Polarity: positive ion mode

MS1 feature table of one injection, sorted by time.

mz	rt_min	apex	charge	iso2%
484.465	17.16	2.0e1	-	-
700.175	17.16	1.8e1	-	-
674.607	17.17	4.8e1	-	-
690.648	17.17	3.8e1	-	-
605.547	17.17	3.8e1	-	-
591.523	17.17	3.6e1	-	-
362.909	17.17	3.5e1	-	-
537.476	17.17	3.2e1	-	-
656.552	17.17	2.8e1	-	-
391.268	17.17	1.9e1	-	-
414.252	17.17	1.7e1	-	-
622.390	17.17	6.0e1	-	-
554.514	17.17	5.5e1	-	-
534.472	17.17	4.2e1	-	-
498.464	17.17	3.8e1	-	-
508.453	17.17	3.6e1	-	-
859.549	17.17	2.7e1	-	-
585.465	17.17	2.5e1	-	-
668.570	17.17	2.4e1	-	-
592.542	17.18	8.5e1	1	-
538.495	17.18	6.5e1	-	-
158.966	17.18	6.4e1	-	-
651.602	17.18	4.5e1	-	-
704.639	17.18	3.4e1	-	-
689.116	17.18	2.5e1	-	-
732.671	17.18	2.5e1	-	-
934.462	17.18	2.4e1	-	-
504.429	17.18	1.7e1	-	-
676.619	17.19	6.1e1	-	-
430.889	17.19	4.9e1	-	-
663.621	17.19	4.2e1	-	-
649.591	17.19	3.7e1	-	-
623.589	17.19	3.5e1	-	-
693.654	17.19	2.2e1	-	-
197.970	17.19	1.5e1	-	-
594.556	17.20	8.9e1	-	-
420.295	17.20	3.6e1	-	-
520.449	17.20	3.1e1	-	-
512.474	17.20	2.9e1	-	-
654.544	17.20	2.3e1	-	-
578.524	17.21	8.7e1	-	-
621.581	17.21	5.0e1	-	-
614.503	17.21	4.1e1	-	-
604.536	17.22	7.8e1	-	-
630.540	17.22	6.0e1	-	-
623.389	17.22	4.1e1	-	-
565.511	17.22	3.9e1	-	-
625.586	17.22	3.9e1	-	-
399.299	17.22	3.9e1	-	-
702.625	17.22	3.7e1	-	-
551.496	17.22	3.5e1	-	-
603.523	17.22	2.9e1	-	-
525.485	17.22	2.4e1	-	-
698.166	17.22	2.2e1	-	-
658.570	17.23	4.7e1	-	-
522.462	17.23	4.6e1	-	-
690.639	17.23	3.8e1	-	-
670.584	17.23	3.0e1	-	-
601.493	17.23	3.0e1	-	-
427.274	17.23	2.5e1	-	-
585.444	17.23	2.0e1	-	-
636.587	17.23	7.7e1	1	-
536.479	17.23	5.7e1	-	-
304.963	17.23	3.2e1	-	-
265.958	17.24	8.2e1	-	-
568.536	17.24	7.0e1	-	-
554.526	17.24	5.7e1	-	-
660.603	17.24	5.0e1	-	-
595.561	17.24	4.5e1	-	-
692.652	17.24	3.9e1	-	-
215.124	17.24	3.3e1	-	-
509.448	17.24	2.7e1	-	-
497.460	17.24	2.0e1	-	-
687.633	17.24	1.7e1	-	-
103.963	17.24	1.6e1	-	-
618.555	17.25	7.8e1	-	-
616.539	17.25	5.5e1	-	-
638.599	17.25	5.1e1	-	-
524.487	17.25	5.0e1	-	-
647.589	17.25	3.6e1	-	-
523.468	17.25	3.0e1	-	-
687.618	17.25	2.7e1	-	-
556.539	17.25	2.5e1	-	-
708.663	17.25	2.2e1	-	-
594.548	17.26	8.7e1	-	-
421.309	17.26	7.8e1	-	-
564.508	17.26	7.5e1	-	-
144.984	17.26	5.2e1	-	-
607.546	17.26	5.2e1	-	-
508.445	17.26	3.4e1	-	-
639.517	17.26	2.2e1	-	-
618.547	17.27	8.0e1	-	-
634.584	17.27	7.9e1	-	-
576.505	17.27	6.7e1	-	-
676.623	17.27	5.8e1	-	-
518.437	17.27	2.4e1	-	-
622.573	17.28	8.8e1	-	-
592.536	17.28	8.7e1	-	-
562.489	17.28	5.3e1	-	-
688.627	17.28	4.6e1	-	-
